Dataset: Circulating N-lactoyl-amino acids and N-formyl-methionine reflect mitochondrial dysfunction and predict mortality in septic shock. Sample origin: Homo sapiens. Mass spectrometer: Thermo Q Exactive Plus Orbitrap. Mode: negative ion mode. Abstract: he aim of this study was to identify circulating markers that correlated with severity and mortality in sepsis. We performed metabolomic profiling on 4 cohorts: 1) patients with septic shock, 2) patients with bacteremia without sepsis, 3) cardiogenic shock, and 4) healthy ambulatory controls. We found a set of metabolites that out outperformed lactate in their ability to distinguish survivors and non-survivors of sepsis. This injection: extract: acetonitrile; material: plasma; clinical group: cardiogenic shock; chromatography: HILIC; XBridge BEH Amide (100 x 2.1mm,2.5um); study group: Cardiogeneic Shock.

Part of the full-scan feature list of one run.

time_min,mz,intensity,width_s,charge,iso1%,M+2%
2.13,218.896,7.2e4,10,-,-,-
2.13,333.994,5.1e4,10,-,-,-
2.15,182.825,7.8e5,12,-,-,-
2.15,180.827,3.9e5,11,-,-,-
2.15,184.823,3.6e5,12,-,-,-
2.15,179.844,1.6e5,14,-,-,-
2.15,181.842,1.3e5,14,-,-,-
2.15,601.308,1.0e5,18,-,-,-
2.15,158.845,6.7e4,10,-,-,-
2.15,598.251,5.6e4,10,-,-,-
2.15,200.797,5.3e4,7,-,-,-
2.15,220.767,5.0e4,18,-,-,-
2.15,241.768,4.5e4,11,-,-,-
2.15,417.052,4.5e4,12,-,-,-
2.17,142.917,8.9e5,14,-,-,-
2.17,72.993,5.3e5,17,-,-,-
2.17,100.004,2.9e5,18,-,-,-
2.17,574.252,1.6e5,12,1,28,97
2.17,693.392,1.5e5,20,-,-,-
2.17,243.766,7.9e4,12,-,-,-
2.17,147.066,7.4e4,17,-,-,-
2.17,78.896,7.3e4,12,-,-,-
2.17,78.921,7.2e4,8,-,-,-
2.17,167.035,7.1e4,20,-,-,-
2.17,162.841,6.9e4,11,-,-,-
2.17,78.943,6.3e4,14,-,-,-
2.17,210.961,6.3e4,18,-,-,-
2.17,136.878,5.6e4,15,-,-,-
2.17,121.034,5.0e4,11,-,-,-
2.19,413.054,1.2e5,13,-,-,-
2.19,257.078,8.0e4,12,-,-,-
2.19,777.413,7.7e4,21,1,40,-
2.19,78.922,7.6e4,10,-,-,-
2.19,190.051,6.4e4,23,-,-,-
2.19,167.852,5.7e4,15,-,-,-
2.19,203.033,5.3e4,15,-,-,-
2.19,182.054,4.7e4,19,-,-,-
2.19,600.270,4.6e4,10,-,-,-
2.21,232.976,4.7e5,10,1,9,-
2.21,230.978,4.3e5,10,-,-,-
2.21,262.070,2.2e5,34,-,-,-
2.21,113.061,1.5e5,19,-,-,-
2.21,222.765,1.3e5,17,-,-,-
2.21,343.086,1.1e5,20,-,-,-
2.21,737.418,1.1e5,21,1,39,-
2.21,80.920,9.9e4,11,-,-,-
2.21,579.250,9.7e4,28,-,-,-
2.21,733.387,8.9e4,20,1,43,-
2.21,781.444,6.8e4,19,-,-,-
2.21,585.332,6.6e4,25,-,-,-
2.21,821.439,6.5e4,19,1,43,-
2.21,367.140,4.7e4,22,-,-,-
2.21,600.249,4.6e4,10,-,-,-
2.21,586.957,4.5e4,11,-,-,-
2.23,602.347,3.9e5,26,1,36,-
2.23,199.134,1.6e5,18,-,-,-
2.23,198.114,1.1e5,26,-,-,-
2.23,314.177,7.5e4,23,-,-,-
2.23,176.850,7.1e4,14,-,-,-
2.23,399.066,5.3e4,6,-,-,-
2.23,273.088,4.9e4,10,-,-,-
2.23,118.911,4.5e4,13,-,-,-
2.23,865.465,4.4e4,12,-,-,-
2.25,181.051,3.6e5,21,-,-,-
2.25,197.057,1.4e5,11,-,-,-
2.25,194.058,1.0e5,22,-,-,-
2.25,253.970,8.6e4,11,-,-,-
2.25,552.331,7.3e4,26,-,-,-
2.25,295.954,4.3e4,5,-,-,-
2.27,111.020,8.9e5,11,1,5,-
2.27,580.363,6.5e5,28,1,34,-
2.27,582.378,3.6e5,26,1,30,-
2.27,124.040,3.5e5,17,-,-,-
2.27,578.247,3.2e5,29,-,-,-
2.27,91.056,1.3e5,14,-,-,-
2.27,311.223,1.2e5,26,-,-,-
2.27,449.255,8.8e4,26,1,40,-
2.27,255.968,8.2e4,12,-,-,-
2.27,540.331,8.0e4,20,-,-,-
2.27,467.156,7.6e4,30,-,-,-
2.27,132.067,5.2e4,10,-,-,-
2.27,121.025,5.1e4,11,-,-,-
2.27,481.313,5.1e4,23,-,-,-
2.27,152.049,4.4e4,8,-,-,-
2.29,578.347,7.1e5,26,1,33,-
2.29,135.031,6.5e5,11,1,6,-
2.29,167.083,3.3e5,17,1,11,-
2.29,319.005,2.4e5,8,-,-,-
2.29,321.003,2.2e5,8,-,-,-
2.29,135.045,2.0e5,17,-,-,-
2.29,113.036,1.9e5,12,-,-,-
2.29,556.352,1.3e5,22,-,-,-
2.29,563.347,1.1e5,23,1,31,-
2.29,510.253,1.0e5,17,1,35,-
2.29,106.044,1.0e5,13,-,-,-
2.29,194.997,9.3e4,16,-,-,-
2.29,279.035,8.8e4,6,-,-,-
2.29,187.028,8.2e4,6,-,-,-
2.29,281.033,8.1e4,8,-,-,-
2.29,140.986,6.5e4,16,-,-,-
2.29,825.470,5.4e4,19,-,-,-
2.29,345.156,4.2e4,32,-,-,-
2.31,134.895,3.3e5,16,-,-,-
2.31,95.976,1.1e5,14,-,-,-
2.31,105.038,6.0e4,16,-,-,-
2.31,115.015,5.4e4,11,-,-,-
2.31,255.621,4.3e4,29,-,-,-
2.33,174.044,7.0e5,27,-,-,-
2.33,218.046,2.5e5,19,1,12,-
2.33,194.037,1.9e5,12,-,-,-
2.33,561.331,1.1e5,22,-,-,-
2.33,580.325,6.2e4,16,-,-,-
2.33,125.047,6.1e4,12,-,-,-
2.33,225.052,5.5e4,10,-,-,-
2.33,227.050,4.4e4,17,-,-,-
2.33,242.985,4.3e4,49,-,-,-
2.35,199.109,6.9e5,11,1,9,-
2.35,555.350,6.6e5,23,-,-,-
2.35,537.331,3.8e5,23,1,26,-
2.35,500.279,3.5e5,22,1,27,-
2.35,524.278,2.6e5,23,1,32,-
2.35,239.079,2.2e5,13,-,-,-
2.35,556.326,1.6e5,17,-,-,-
2.35,480.310,1.6e5,25,-,-,-
2.35,139.051,1.1e5,13,-,-,-
2.35,143.046,5.9e4,11,-,-,-
2.35,530.302,5.8e4,14,-,-,-
2.35,526.294,4.9e4,22,-,-,-
2.35,409.236,4.2e4,14,-,-,-
2.37,389.100,3.7e5,12,1,20,-
2.37,275.056,2.2e5,12,-,-,-
2.37,259.130,1.9e5,11,-,-,-
2.37,235.086,1.2e5,13,-,-,-
2.37,434.132,6.9e4,8,-,-,-
2.37,106.041,6.8e4,48,-,-,-
2.37,149.047,6.3e4,11,-,-,-
2.37,223.134,5.1e4,18,-,-,-
2.37,302.075,4.9e4,11,-,-,-
2.37,178.815,4.8e4,12,-,-,-
2.37,370.135,4.8e4,6,-,-,-
2.37,237.083,4.2e4,7,-,-,-
2.39,130.066,9.3e5,21,-,-,-
2.39,136.892,9.9e4,16,-,-,-
2.39,193.956,9.9e4,16,-,-,-
2.39,127.001,8.3e4,40,-,-,-
2.39,116.973,4.7e4,15,-,-,-
2.41,267.074,1.1e5,16,-,-,-
2.41,277.052,7.5e4,11,-,-,-
2.41,194.138,5.4e4,5,-,-,-
2.43,478.294,1.9e5,22,1,28,-
2.43,216.028,1.9e5,13,-,-,-
2.43,175.059,1.6e5,22,-,-,-
2.43,279.024,1.3e5,11,-,-,-
2.43,257.042,9.1e4,13,-,-,-
2.43,226.049,6.9e4,12,-,-,-
2.43,146.966,6.9e4,10,-,-,-
2.43,252.005,5.6e4,10,-,-,-
2.43,230.023,4.3e4,11,-,-,-
2.45,293.971,7.5e4,13,-,-,-
2.45,168.041,4.6e4,10,-,-,-
2.47,526.315,4.6e4,19,-,-,-
2.49,187.024,2.6e5,7,-,-,-
2.49,96.970,1.9e5,5,-,-,-
2.49,198.992,1.6e5,18,-,-,-
2.49,263.044,1.1e5,6,-,-,-
2.49,158.939,4.2e4,16,-,-,-
2.51,160.040,2.8e5,17,-,-,-
2.51,353.073,1.6e5,6,-,-,-
2.51,185.013,1.1e5,15,-,-,-
2.51,510.253,1.1e5,11,-,-,-
2.51,145.014,1.0e5,16,-,-,-
2.51,195.043,8.2e4,18,-,-,-
2.51,134.973,6.9e4,6,-,-,-
2.51,156.001,5.4e4,36,-,-,-
2.51,256.059,4.7e4,12,-,-,-
2.53,145.051,8.0e5,10,-,-,-
2.53,469.227,5.0e5,10,1,28,-
2.53,476.278,3.2e5,26,1,26,-
2.53,175.985,2.9e5,9,-,-,-
2.53,148.077,2.8e5,21,-,-,-
2.53,512.269,2.5e5,10,1,51,-
2.53,169.123,2.2e5,24,-,-,-
2.53,99.007,1.9e5,21,-,-,-
2.53,657.332,1.9e5,9,-,-,-
2.53,181.018,1.5e5,9,-,-,-
2.53,224.056,1.4e5,6,-,-,-
2.53,110.036,1.2e5,18,-,-,-
2.53,139.007,1.2e5,16,-,-,-
2.53,256.628,9.8e4,4,-,-,-
2.53,255.160,9.5e4,11,-,-,-
2.53,249.063,9.5e4,12,-,-,-
2.53,167.108,8.0e4,20,-,-,-
2.53,153.056,6.6e4,11,-,-,-
2.55,236.093,9.4e5,10,1,11,-
2.55,103.004,6.9e5,21,-,-,-
2.55,85.066,3.5e5,10,-,-,-
2.55,166.039,3.3e5,7,-,-,-
2.55,452.279,2.7e5,12,-,-,-
2.55,181.051,2.7e5,14,-,-,-
2.55,227.129,2.6e5,10,-,-,-
2.55,213.086,2.3e5,9,-,-,-
2.55,175.051,2.2e5,28,-,-,-
2.55,157.051,2.0e5,14,-,-,-
2.55,117.929,1.8e5,17,-,-,-
2.55,227.068,1.7e5,10,-,-,-
2.55,143.071,1.7e5,11,-,-,-
2.55,341.124,1.6e5,10,-,-,-
2.55,179.038,1.6e5,15,-,-,-
2.55,176.072,1.6e5,7,-,-,-
2.55,127.999,1.3e5,15,-,-,-
2.55,163.044,1.1e5,9,-,-,-
2.55,288.781,1.1e5,7,-,-,-
2.55,147.066,1.1e5,7,-,-,-
2.55,181.010,9.8e4,15,-,-,-
2.55,160.077,9.4e4,11,-,-,-
2.55,461.185,9.2e4,10,-,-,-
2.55,143.083,9.0e4,6,-,-,-
2.55,185.046,8.4e4,12,-,-,-
2.55,102.020,7.8e4,22,-,-,-
2.55,186.077,7.1e4,15,-,-,-
2.55,257.130,6.9e4,17,-,-,-
2.55,314.928,6.8e4,6,-,-,-
2.55,141.056,6.0e4,6,-,-,-
2.57,209.046,9.4e5,14,1,10,-
2.57,191.075,6.1e5,10,1,10,25
2.57,196.994,4.6e5,11,-,-,-
2.57,229.081,4.4e5,9,2,19,-
2.57,296.617,4.2e5,11,2,36,-
2.57,183.030,4.0e5,9,-,-,-
2.57,319.140,3.9e5,9,1,16,-
2.57,185.118,3.8e5,10,-,-,-
2.57,317.124,3.5e5,12,-,-,-
2.57,183.103,3.4e5,11,-,-,-
2.57,283.109,3.1e5,14,1,23,-
2.57,172.098,3.0e5,12,-,-,-
2.57,88.004,2.9e5,11,-,-,-
2.57,184.000,2.7e5,9,-,-,-
2.57,84.009,2.7e5,42,-,-,-
2.57,173.957,2.6e5,10,-,-,-
2.57,315.042,2.6e5,14,-,-,-
2.57,265.108,2.5e5,11,-,-,-
2.57,235.118,2.2e5,9,-,-,-
2.57,152.072,2.1e5,11,-,-,-
2.57,95.981,2.1e5,14,-,-,-
2.57,229.145,2.0e5,11,-,-,-
2.57,234.110,2.0e5,5,-,-,-
2.57,311.223,2.0e5,9,-,-,-
2.57,176.984,1.9e5,14,-,-,-
2.57,208.062,1.9e5,14,-,-,-
2.57,174.955,1.8e5,11,-,-,-
2.57,305.161,1.6e5,11,-,-,-
2.57,497.276,1.6e5,12,-,-,-
2.57,343.140,1.5e5,14,-,-,-
2.57,214.094,1.5e5,10,-,-,-
2.57,307.192,1.5e5,11,-,-,-
2.57,232.979,1.5e5,12,-,-,-
2.57,344.157,1.4e5,11,-,-,-
2.57,106.059,1.4e5,12,-,-,-
2.57,96.978,1.4e5,10,-,-,-
2.57,269.140,1.4e5,11,-,-,-
2.57,263.131,1.3e5,10,-,-,-
2.57,161.028,1.3e5,10,-,-,-
2.57,149.082,1.2e5,9,-,-,-
2.57,195.115,1.2e5,11,-,-,-
2.57,331.192,1.1e5,7,-,-,-
2.57,247.045,1.1e5,7,-,-,-
2.57,169.087,1.1e5,12,-,-,-
2.57,775.680,1.0e5,6,-,-,-
2.57,297.207,1.0e5,12,-,-,-
2.57,140.010,1.0e5,9,-,-,-
2.57,132.082,1.0e5,6,-,-,-
2.57,221.083,9.7e4,9,-,-,-
2.57,190.051,9.6e4,11,-,-,-
2.57,243.160,8.6e4,11,-,-,-
2.57,72.157,8.2e4,7,-,-,-
2.57,241.217,8.2e4,10,-,-,-
2.57,413.218,8.1e4,12,-,-,-
2.57,537.251,8.1e4,21,-,-,-
2.57,231.160,7.9e4,7,-,-,-
2.57,126.092,7.6e4,9,-,-,-
2.57,261.044,7.5e4,23,-,-,-
2.57,174.020,7.3e4,6,-,-,-
2.57,333.146,7.2e4,11,-,-,-
2.57,177.059,7.0e4,7,-,-,-
2.57,305.176,6.1e4,7,-,-,-
2.57,126.020,5.8e4,20,-,-,-
2.59,469.172,7.1e5,11,1,28,-
2.59,103.015,7.0e5,9,-,-,-
2.59,76.970,6.5e5,12,-,-,-
2.59,281.249,5.9e5,10,1,25,-
2.59,201.113,5.3e5,11,1,11,-
2.59,175.025,5.0e5,14,-,-,-
2.59,336.160,3.9e5,11,2,48,-
2.59,154.947,3.8e5,10,-,-,-
2.59,127.040,3.8e5,16,-,-,-
2.59,263.078,3.6e5,11,2,27,-
2.59,293.176,3.3e5,14,1,22,-
2.59,232.925,3.3e5,7,-,-,-
2.59,181.087,3.1e5,9,-,-,-
2.59,309.207,3.0e5,15,1,23,-
2.59,279.233,2.5e5,10,-,-,-
2.59,97.030,2.3e5,15,-,-,-
2.59,87.005,2.1e5,6,-,-,-
2.59,176.035,2.0e5,23,-,-,-
2.59,199.098,1.9e5,15,-,-,-
2.59,446.291,1.7e5,11,-,-,-
2.59,325.185,1.6e5,11,-,-,-
2.59,138.020,1.5e5,12,-,-,-
2.59,195.066,1.5e5,11,-,-,-
2.59,135.031,1.4e5,9,-,-,-
2.59,275.104,1.4e5,11,-,-,-
2.59,319.192,1.4e5,11,-,-,-
2.59,218.031,1.3e5,15,-,-,-
2.59,315.136,1.3e5,14,-,-,-
2.59,159.066,1.2e5,15,-,-,-
2.59,185.082,1.2e5,12,-,-,-
2.59,253.218,1.1e5,10,-,-,-
2.59,180.067,1.1e5,9,-,-,-
2.59,625.360,1.1e5,11,-,-,-
2.59,77.007,1.0e5,10,-,-,-
2.59,254.961,1.0e5,9,-,-,-
2.59,292.946,1.0e5,5,-,-,-
2.59,122.976,9.5e4,18,-,-,-
2.59,187.061,9.0e4,15,-,-,-
2.59,351.156,8.9e4,12,-,-,-
2.59,315.072,8.9e4,12,-,-,-
2.59,189.031,8.7e4,10,-,-,-
2.59,227.093,8.1e4,10,-,-,-
2.59,187.055,7.7e4,7,-,-,-
2.59,270.131,7.6e4,7,-,-,-
2.59,127.077,7.4e4,14,-,-,-
2.59,241.145,7.4e4,12,-,-,-
2.59,214.109,7.4e4,14,-,-,-
2.59,253.616,7.4e4,10,-,-,-
2.59,214.072,7.3e4,15,-,-,-
2.59,120.017,7.0e4,14,-,-,-
2.59,133.014,6.8e4,15,-,-,-
2.59,127.015,6.6e4,15,-,-,-
2.59,221.155,6.6e4,9,-,-,-
2.59,330.115,6.3e4,10,-,-,-
2.59,118.051,6.1e4,5,-,-,-
2.59,135.945,6.0e4,6,-,-,-
2.59,128.010,6.0e4,10,-,-,-
2.59,317.114,6.0e4,12,-,-,-
2.59,503.323,5.6e4,15,-,-,-
2.59,182.032,5.5e4,14,-,-,-
2.59,136.991,5.4e4,10,-,-,-
2.59,263.202,5.0e4,6,-,-,-
2.61,389.092,6.4e5,11,1,17,-
2.61,202.109,4.7e5,12,-,-,-
2.61,229.534,4.6e5,7,-,-,-
2.61,394.133,4.1e5,9,-,-,-
2.61,189.113,4.1e5,11,-,-,-
2.61,301.156,3.2e5,12,1,20,-
2.61,158.950,2.3e5,11,-,-,-
2.61,499.292,2.3e5,10,-,-,-
2.61,331.177,2.2e5,9,-,-,-
2.61,115.945,2.2e5,11,-,-,-
2.61,279.614,2.2e5,6,-,-,-
2.61,600.229,2.1e5,15,1,34,-
2.61,166.051,2.0e5,14,-,-,-
2.61,581.241,1.9e5,11,1,56,-
2.61,237.539,1.8e5,6,-,-,-
2.61,205.091,1.5e5,11,-,-,-
2.61,280.622,1.5e5,6,-,-,-
2.61,173.082,1.4e5,15,-,-,-
2.61,219.124,1.4e5,13,-,-,-
2.61,79.957,1.3e5,10,-,-,-
2.61,296.096,1.3e5,12,-,-,-
2.61,656.274,1.3e5,11,-,-,-
2.61,116.035,1.2e5,14,-,-,-
2.61,262.621,1.2e5,10,-,-,-
2.61,343.149,1.1e5,12,-,-,-
2.61,161.082,1.1e5,13,-,-,-
2.61,327.154,1.1e5,10,-,-,-
2.61,87.019,1.1e5,14,-,-,-
2.61,193.035,1.0e5,15,-,-,-
2.61,541.640,1.0e5,10,-,-,-
2.61,197.093,9.9e4,12,-,-,-
2.61,380.118,9.7e4,16,-,-,-
2.61,216.124,9.5e4,11,-,-,-
2.61,339.200,9.4e4,10,-,-,-
2.61,96.960,9.3e4,11,-,-,-
2.61,465.250,9.1e4,18,-,-,-
2.61,161.056,9.1e4,15,-,-,-
2.61,511.219,9.0e4,12,-,-,-
2.61,199.007,8.6e4,16,-,-,-
2.61,139.040,7.7e4,16,-,-,-
2.61,246.008,7.6e4,14,-,-,-
2.61,144.067,7.4e4,16,-,-,-
2.61,154.051,6.9e4,15,-,-,-
2.61,255.114,5.7e4,15,-,-,-
2.61,164.035,5.4e4,12,-,-,-
2.63,527.015,7.0e5,16,1,18,29
2.63,197.068,6.6e5,11,-,-,-
2.63,143.035,4.9e5,15,-,-,-
2.63,85.030,3.5e5,28,-,-,-
2.63,118.041,2.8e5,13,-,-,-
2.63,311.169,2.0e5,11,-,-,-
2.63,179.071,1.6e5,10,-,-,-
